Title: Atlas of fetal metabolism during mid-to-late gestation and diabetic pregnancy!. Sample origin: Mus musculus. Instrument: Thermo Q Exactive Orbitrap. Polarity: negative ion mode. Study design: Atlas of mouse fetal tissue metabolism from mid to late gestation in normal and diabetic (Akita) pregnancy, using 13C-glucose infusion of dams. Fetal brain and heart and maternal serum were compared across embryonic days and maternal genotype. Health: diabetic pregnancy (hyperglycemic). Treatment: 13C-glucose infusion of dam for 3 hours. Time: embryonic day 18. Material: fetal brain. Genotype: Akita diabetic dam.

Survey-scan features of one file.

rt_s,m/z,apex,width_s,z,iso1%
1359,114.0181,1.7e4,141,-,-
1359,95.0235,1.7e4,99,-,-
1359,108.0188,1.5e4,58,-,-
1359,82.0283,1.4e4,97,-,-
1359,172.9753,1.3e4,156,-,-
1359,206.9362,1.3e4,163,-,-
1359,150.9366,1.2e4,153,-,-
1359,112.9344,1.2e4,107,-,-
1359,99.0185,1.2e4,121,-,-
1359,92.0239,1.2e4,90,-,-
1363,188.9380,1.7e5,180,-,-
1363,184.9664,1.2e5,194,-,-
1363,106.0395,1.1e5,72,-,-
1363,166.9559,6.6e4,187,-,-
1363,294.9024,4.0e4,166,-,-
1363,162.9589,3.8e4,163,-,-
1363,132.0552,2.6e4,65,-,-
1363,328.8774,2.5e4,170,-,-
1363,134.0344,2.3e4,65,-,-
1363,377.9815,2.2e4,48,-,-
1363,163.0611,2.0e4,96,-,-
1363,110.0344,2.0e4,62,-,-
1363,312.9008,1.9e4,163,-,-
1363,166.0603,1.7e4,76,-,-
1363,312.9135,1.6e4,14,-,-
1363,150.0657,1.5e4,65,-,-
1363,175.0609,1.4e4,107,-,-
1363,105.0443,1.4e4,62,-,-
1363,123.0548,1.3e4,145,-,-
1363,107.0348,1.2e4,103,-,-
1363,91.0290,1.2e4,107,-,-
1363,130.0402,1.2e4,83,-,-
1366,228.9309,1.2e5,173,-,-
1366,183.0282,7.3e4,96,-,-
1366,312.0101,5.2e4,48,-,-
1366,290.0283,4.9e4,183,-,-
1366,272.0179,2.7e4,176,-,-
1366,520.8077,1.8e4,31,-,-
1366,334.8939,1.6e4,163,-,-
1366,316.0436,1.5e4,96,-,-
1369,392.8621,4.7e4,27,1,21
1369,134.9715,4.2e4,92,-,-
1369,117.9271,3.1e4,24,-,-
1369,94.9682,1.6e4,68,-,-
1369,192.9101,1.6e4,30,-,-
1369,436.8252,1.6e4,30,-,-
1369,114.9325,1.5e4,30,-,-
1369,498.8270,1.5e4,34,-,-
1369,311.2945,1.4e4,70,-,-
1373,325.1830,2.2e5,23,1,20
1373,328.9238,1.8e5,184,-,-
1373,406.9008,1.6e5,27,1,24
1373,339.1985,6.2e4,23,1,19
1373,272.8824,6.1e4,23,-,-
1373,195.9045,4.9e4,23,-,-
1373,414.8438,3.7e4,30,-,-
1373,143.9141,1.7e4,17,-,-
1373,182.9985,1.7e4,57,-,-
1373,276.1958,1.6e4,17,-,-
1373,253.1436,1.4e4,17,-,-
1373,372.9135,1.3e4,166,-,-
1373,196.9020,1.3e4,17,-,-
1373,288.2534,1.2e4,17,-,-
1373,273.8823,1.2e4,24,-,-
1376,232.9236,1.4e5,27,-,-
1376,154.9458,1.4e5,27,-,-
1376,173.9561,1.1e5,30,1,16
1376,490.8721,1.0e5,20,-,-
1376,492.8693,9.4e4,20,-,-
1376,297.1519,9.1e4,23,1,17
1376,182.8964,8.4e4,20,-,-
1376,174.9533,7.6e4,27,-,-
1376,488.8753,5.8e4,20,-,-
1376,235.1204,5.7e4,23,-,-
1376,265.1471,4.0e4,23,-,-
1376,292.1911,3.6e4,23,-,-
1376,485.1320,3.6e4,20,-,-
1376,318.9034,2.9e4,20,-,-
1376,499.1476,2.5e4,20,-,-
1376,221.1535,2.1e4,27,-,-
1376,316.9062,2.0e4,13,-,-
1376,264.1597,1.9e4,41,-,-
1376,428.8719,1.7e4,17,-,-
1376,361.2588,1.6e4,24,-,-
1376,155.9454,1.5e4,30,-,-
1376,210.9304,1.5e4,27,-,-
1376,313.9299,1.5e4,34,-,-
1376,236.1646,1.4e4,24,-,-
1376,388.8905,1.4e4,47,-,-
1376,292.8905,1.4e4,34,-,-
1376,148.9510,1.3e4,17,-,-
1376,156.9536,1.3e4,41,-,-
1380,235.1804,9.2e4,24,1,14
1380,189.1303,7.2e4,20,-,-
1380,235.9525,5.6e4,37,-,-
1380,208.9334,4.0e4,24,-,-
1380,494.8663,3.8e4,20,-,-
1380,226.1800,3.8e4,38,-,-
1380,310.9011,3.4e4,24,-,-
1380,194.9388,3.2e4,55,-,-
1380,247.1806,2.7e4,20,-,-
1380,207.0107,2.7e4,23,-,-
1380,484.8778,2.4e4,31,-,-
1380,160.0753,2.4e4,20,-,-
1380,133.0643,2.2e4,20,-,-
1380,233.9231,1.9e4,27,-,-
1380,248.1646,1.6e4,20,-,-
1380,471.1164,1.6e4,13,-,-
1380,329.2870,1.5e4,24,-,-
1380,360.8867,1.4e4,55,-,-
1380,176.8420,1.3e4,13,-,-
1380,234.9205,1.2e4,23,-,-
1380,195.1015,1.2e4,27,-,-
1380,278.1862,1.2e4,14,-,-
1383,76.9685,1.3e5,48,-,-
1383,248.9722,4.3e4,17,-,-
1383,205.1585,3.8e4,24,-,-
1383,105.9344,2.6e4,37,-,-
1383,160.9101,2.5e4,24,-,-
1383,420.8529,1.3e4,27,-,-
1386,95.9786,1.3e5,214,-,-
1386,183.0297,1.1e5,20,-,-
1386,191.0183,7.8e4,49,1,22
1386,411.0882,7.3e4,49,1,21
1386,114.9347,4.3e4,165,-,-
1386,343.0621,4.1e4,56,-,-
1386,185.0257,3.6e4,91,-,-
1386,95.0041,3.0e4,20,-,-
1386,184.9510,2.8e4,82,-,-
1386,163.1112,2.7e4,17,-,-
1386,158.9102,2.6e4,28,-,-
1386,233.1900,2.6e4,14,-,-
1386,123.9005,2.4e4,45,-,-
1386,167.1175,2.0e4,31,-,-
1386,186.5166,1.8e4,49,-,-
1386,175.0234,1.7e4,63,-,-
1386,209.0288,1.7e4,70,-,-
1386,133.0127,1.2e4,62,-,-
1389,182.9545,9.2e4,193,-,-
1389,182.9559,9.0e4,78,-,-
1389,182.9873,7.2e4,58,-,-
1389,95.0032,2.8e4,62,-,-
1389,94.9758,1.7e4,47,-,-
1389,414.8742,1.3e4,71,-,-
1393,183.0271,9.6e4,25,-,-
1393,139.0055,4.1e4,295,-,-
1396,120.0439,2.8e4,31,-,-
1400,182.9552,9.5e4,127,-,-
1400,184.9862,3.8e4,40,-,-
1400,94.9889,2.9e4,68,-,-
1400,94.9760,1.7e4,50,-,-
1400,182.9424,1.5e4,70,-,-
1400,126.9034,1.2e4,96,-,-
1404,336.8972,7.4e4,161,1,24
1404,182.9383,6.2e4,25,-,-
1404,358.8792,3.0e4,161,-,-
1404,320.0610,1.3e4,79,-,-
1404,132.0287,1.2e4,157,-,-
1411,116.9329,2.4e4,122,-,-
1411,186.9321,2.3e4,122,-,-
1411,182.9813,2.2e4,36,-,-
1411,398.0195,1.9e4,83,-,-
1411,140.0103,1.7e4,100,-,-
1411,94.9699,1.6e4,25,-,-
1414,184.9323,3.4e4,91,-,-
1414,306.0754,2.3e4,115,-,-
1414,200.9105,1.5e4,115,-,-
1414,167.0523,1.4e4,83,-,-
1418,79.9554,2.1e4,87,-,-
1418,335.9008,2.0e4,143,-,-
1422,184.9367,6.1e4,129,-,-
1422,396.0242,4.7e4,100,-,-
1422,166.1110,1.4e4,29,-,-
1426,182.9351,1.1e5,67,-,-
1426,166.0453,1.5e4,77,-,-
1429,139.9366,4.6e4,130,-,-
1429,94.9688,3.1e4,67,-,-
1429,182.9463,2.5e4,81,-,-
1429,109.9404,1.6e4,129,-,-
1429,136.9408,1.3e4,137,-,-
1436,182.9296,3.9e4,83,-,-
1436,184.9513,3.0e4,186,-,-
1436,374.0423,1.8e4,94,-,-
1436,182.9430,1.7e4,83,-,-
1436,439.8740,1.4e4,134,-,-
1443,182.9958,2.7e4,112,-,-
1443,518.8473,1.3e4,123,-,-
1447,124.0058,3.1e4,122,-,-
1447,379.9076,2.1e4,148,-,-
1447,381.9036,1.3e4,152,-,-
1458,301.9305,1.6e4,145,-,-
1458,248.5806,1.4e4,123,-,-
1462,440.8706,2.6e4,148,-,-
1462,166.0646,1.9e4,252,-,-
1462,166.0776,1.9e4,47,-,-
1462,424.9110,1.2e4,155,-,-
1465,166.0308,2.1e4,40,-,-
1465,167.0522,1.7e4,65,-,-
1469,182.9369,1.1e5,22,-,-
1469,380.9041,3.8e4,170,-,-
